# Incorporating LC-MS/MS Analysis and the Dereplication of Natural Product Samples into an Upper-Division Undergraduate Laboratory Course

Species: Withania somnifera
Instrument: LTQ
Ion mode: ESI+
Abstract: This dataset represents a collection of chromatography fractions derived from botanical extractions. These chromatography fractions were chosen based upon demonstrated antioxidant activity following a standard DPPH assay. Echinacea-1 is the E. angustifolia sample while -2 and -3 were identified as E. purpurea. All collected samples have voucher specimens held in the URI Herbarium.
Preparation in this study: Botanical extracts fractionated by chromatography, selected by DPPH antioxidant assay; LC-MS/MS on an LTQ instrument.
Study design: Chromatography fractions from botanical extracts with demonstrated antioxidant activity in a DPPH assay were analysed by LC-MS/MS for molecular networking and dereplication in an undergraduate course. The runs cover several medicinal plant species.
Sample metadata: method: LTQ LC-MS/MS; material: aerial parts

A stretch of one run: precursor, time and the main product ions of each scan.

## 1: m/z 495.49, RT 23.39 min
Large [> 30 %]: 435.35, 459.70, 477.54, 495.46
Medium [5–30 %]: 195.00, 242.90, 262.94, 282.96, 293.15, 319.48, 347.57, 348.43, 361.35, 377.37, 395.68, 403.30, 407.20, 417.76, 433.36, 437.10, 452.81, 465.75

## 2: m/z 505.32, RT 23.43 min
Large [> 30 %]: 221.05, 342.28, 359.81, 384.94, 428.14, 436.91, 447.61, 469.35, 487.53
Medium [5–30 %]: 242.83, 282.97, 307.19, 326.33, 389.38, 406.37, 417.37, 443.68, 446.98, 459.47, 481.91, 486.90, 505.41

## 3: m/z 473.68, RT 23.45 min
Large [> 30 %]: 413.34, 435.35, 455.43, 473.49
Medium [5–30 %]: 201.07, 203.27, 276.95, 321.35, 335.15, 357.27, 357.95, 368.20, 400.40, 401.20, 405.37, 415.25, 417.06, 430.40, 436.65, 437.28, 456.42, 465.38

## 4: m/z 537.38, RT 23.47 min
Large [> 30 %]: 425.23, 537.46
Medium [5–30 %]: 199.07, 271.19, 287.17, 465.42, 491.35
Small [≤ 5 %]: 170.95, 215.01, 243.07, 259.08, 272.01, 282.36, 288.26, 303.14, 331.11, 363.37, 400.80, 426.15, 466.41, 477.36, 479.34

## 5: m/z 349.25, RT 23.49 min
Large [> 30 %]: 349.20
Medium [5–30 %]: 289.30, 291.09, 307.17, 331.22
Small [≤ 5 %]: 130.78, 162.85, 179.27, 187.03, 208.92, 229.52, 231.18, 233.05, 251.19, 264.86, 281.98, 286.94, 303.30, 305.29, 306.15, 308.25, 313.07

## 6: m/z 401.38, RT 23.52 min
Large [> 30 %]: 401.29
Medium [5–30 %]: 251.20, 274.79, 332.86, 343.15, 365.28, 383.42
Small [≤ 5 %]: 174.91, 206.82, 214.73, 217.61, 253.40, 259.18, 264.80, 269.24, 273.12, 316.99, 327.23, 357.39, 373.36, 382.80, 384.17

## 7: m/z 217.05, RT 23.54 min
Large [> 30 %]: 80.80, 217.16
Medium [5–30 %]: 90.83, 95.06, 120.94, 129.12, 133.03, 143.05, 147.12, 148.82, 160.88, 175.04, 189.13, 199.18
Small [≤ 5 %]: 82.92, 104.91, 108.95, 118.80, 123.22, 155.12, 159.06, 198.58

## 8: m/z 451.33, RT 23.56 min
Large [> 30 %]: 315.24, 373.50, 383.16, 393.15, 433.32
Medium [5–30 %]: 210.00, 263.02, 305.13, 311.18, 337.25, 349.38, 351.35, 377.05, 385.74, 391.55, 394.31, 405.30, 407.35, 415.55, 423.30, 428.71, 451.31

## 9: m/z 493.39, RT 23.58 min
Large [> 30 %]: 381.23, 493.39
Medium [5–30 %]: 170.85, 243.04, 287.19, 382.25, 421.31
Small [≤ 5 %]: 154.89, 199.15, 215.09, 227.00, 259.11, 289.07, 319.24, 361.03, 377.18, 379.33, 393.41, 422.28, 424.86, 474.13, 475.29

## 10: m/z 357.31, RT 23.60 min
Large [> 30 %]: 269.04, 357.31
Medium [5–30 %]: 266.93, 268.00, 287.00, 311.12, 339.29, 341.04
Small [≤ 5 %]: 261.47, 271.15, 284.95, 289.04, 298.67, 321.74

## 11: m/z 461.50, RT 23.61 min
Large [> 30 %]: 199.08, 220.97, 242.96, 343.32, 384.33, 443.31
Medium [5–30 %]: 154.98, 177.06, 254.34, 265.02, 287.14, 292.58, 298.05, 308.99, 329.51, 335.34, 345.07, 351.16, 392.85, 398.99, 417.31, 461.43

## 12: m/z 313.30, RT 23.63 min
Large [> 30 %]: 255.03, 257.24, 295.29, 313.27
Medium [5–30 %]: 119.02, 196.94, 213.08, 243.12, 253.27, 267.17, 272.03, 274.25, 277.01, 281.26, 285.06, 297.99
Small [≤ 5 %]: 140.08, 144.88, 186.81, 193.29, 245.04, 304.84

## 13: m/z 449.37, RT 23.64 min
Large [> 30 %]: 337.17, 449.25
Medium [5–30 %]: 199.00, 215.05, 338.25, 377.39, 431.31
Small [≤ 5 %]: 142.12, 170.98, 216.95, 243.10, 361.17, 391.34

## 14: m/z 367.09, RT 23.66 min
Large [> 30 %]: 243.37, 244.37, 245.16, 348.41, 349.31
Medium [5–30 %]: 177.04, 209.30, 223.16, 237.04, 249.08, 267.09, 278.03, 279.24, 293.42, 294.24, 306.25, 307.28, 309.06, 321.35, 325.21, 331.30, 335.17

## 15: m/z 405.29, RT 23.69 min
Large [> 30 %]: 293.19
Medium [5–30 %]: 171.01, 294.26, 347.32, 387.25, 405.37
Small [≤ 5 %]: 154.81, 187.00, 199.07, 283.02, 292.12, 333.23, 359.28

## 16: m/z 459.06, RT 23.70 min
Large [> 30 %]: 450.23
Medium [5–30 %]: 373.28, 450.89
Small [≤ 5 %]: 254.08, 276.21, 309.25, 352.97, 390.90, 441.22

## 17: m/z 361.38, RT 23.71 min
Large [> 30 %]: 118.82, 241.24, 249.01, 268.28, 269.24, 303.29, 343.20
Medium [5–30 %]: 119.84, 232.25, 240.25, 243.31, 248.17, 250.05, 259.15, 265.20, 275.21, 277.09, 301.00, 315.27, 317.44, 333.48, 361.27

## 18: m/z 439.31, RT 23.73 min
Large [> 30 %]: 362.14, 421.28
Medium [5–30 %]: 176.91, 193.17, 197.22, 199.23, 221.06, 242.98, 253.10, 263.42, 276.09, 287.18, 305.45, 317.44, 351.24, 353.39, 371.21, 379.13, 381.21, 415.47, 430.74, 439.41

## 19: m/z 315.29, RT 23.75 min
Large [> 30 %]: 254.94, 257.12, 297.32, 315.32
Medium [5–30 %]: 117.14, 121.05, 145.38, 148.93, 173.05, 177.25, 184.98, 196.81, 203.22, 209.07, 233.28, 237.94, 256.30, 268.97, 271.10, 279.43, 287.34, 296.23

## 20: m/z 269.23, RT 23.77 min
Large [> 30 %]: 199.01, 233.16, 251.17
Medium [5–30 %]: 84.97, 95.12, 96.97, 125.07, 143.16, 149.08, 155.19, 156.99, 161.10, 162.73, 168.66, 208.98, 211.30, 212.99, 223.01, 224.89, 227.03, 241.28, 252.79

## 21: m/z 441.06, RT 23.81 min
Large [> 30 %]: 315.24, 367.81, 423.23
Medium [5–30 %]: 167.09, 226.78, 273.03, 283.21, 309.41, 326.44, 336.36, 351.15, 372.87, 379.22, 381.24, 395.34, 397.55, 415.35, 418.44, 424.53
Small [≤ 5 %]: 228.28, 341.03, 394.52

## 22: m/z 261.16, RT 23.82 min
Large [> 30 %]: 206.09, 261.08
Medium [5–30 %]: 202.07, 203.03, 243.20, 246.03, 247.04
Small [≤ 5 %]: 106.92, 139.02, 145.96, 147.18, 159.93, 165.09, 173.11, 176.95, 188.01, 191.07, 200.13, 205.00, 219.11, 220.12, 233.19

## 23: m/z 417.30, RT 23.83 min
Large [> 30 %]: 176.89, 221.05, 340.12, 381.28, 399.36
Medium [5–30 %]: 173.08, 199.10, 242.81, 263.93, 277.08, 296.09, 298.98, 301.16, 305.26, 344.95, 348.58, 350.05, 357.37, 359.23, 363.29, 371.32, 382.35

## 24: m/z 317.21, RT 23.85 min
Large [> 30 %]: 148.94, 205.08, 232.98, 257.09, 299.36
Medium [5–30 %]: 105.93, 150.64, 151.29, 165.04, 166.88, 185.95, 186.95, 191.00, 202.94, 211.21, 246.16, 249.01, 259.32, 271.48, 285.33, 298.67, 317.40

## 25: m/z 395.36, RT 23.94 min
Large [> 30 %]: 237.23, 266.88, 318.24, 335.30, 337.20, 359.10, 377.41, 395.33
Medium [5–30 %]: 177.04, 199.20, 201.07, 202.93, 221.10, 245.15, 268.92, 277.31, 283.37, 285.39, 299.10, 315.40, 326.65, 349.36

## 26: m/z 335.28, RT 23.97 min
Large [> 30 %]: 277.25, 317.23
Medium [5–30 %]: 149.30, 171.02, 206.97, 207.87, 208.98, 217.04, 219.09, 235.09, 241.20, 247.09, 253.19, 263.26, 273.21, 275.29, 279.02, 289.53, 291.18, 299.13
Small [≤ 5 %]: 95.11, 180.10

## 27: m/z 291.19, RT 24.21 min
Large [> 30 %]: 207.24, 216.38, 232.53, 235.04, 249.14, 255.11, 273.14
Medium [5–30 %]: 122.81, 132.50, 149.01, 150.97, 179.13, 189.20, 193.21, 203.30, 223.07, 231.12, 233.27, 248.09, 260.86, 263.24, 291.08

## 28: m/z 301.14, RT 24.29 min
Large [> 30 %]: 245.05, 257.13, 283.15
Medium [5–30 %]: 170.93, 184.92, 189.02, 197.13, 203.31, 207.00, 215.25, 240.22, 243.20, 255.15, 273.30, 280.12, 301.18
Small [≤ 5 %]: 155.01, 158.15, 195.95, 201.04, 227.25, 284.19

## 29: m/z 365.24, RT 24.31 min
Large [> 30 %]: 243.02
Medium [5–30 %]: 262.77, 305.28, 307.30, 329.51, 347.26
Small [≤ 5 %]: 161.25, 162.86, 190.91, 222.38, 235.09, 309.35, 319.28, 321.21, 365.18

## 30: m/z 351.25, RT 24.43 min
Large [> 30 %]: 239.05, 251.20, 291.07, 293.07, 309.39, 333.21
Medium [5–30 %]: 172.98, 181.03, 195.14, 203.06, 206.85, 210.09, 237.18, 243.40, 275.21, 277.12, 283.16, 289.27, 315.61, 334.58, 341.94, 351.35
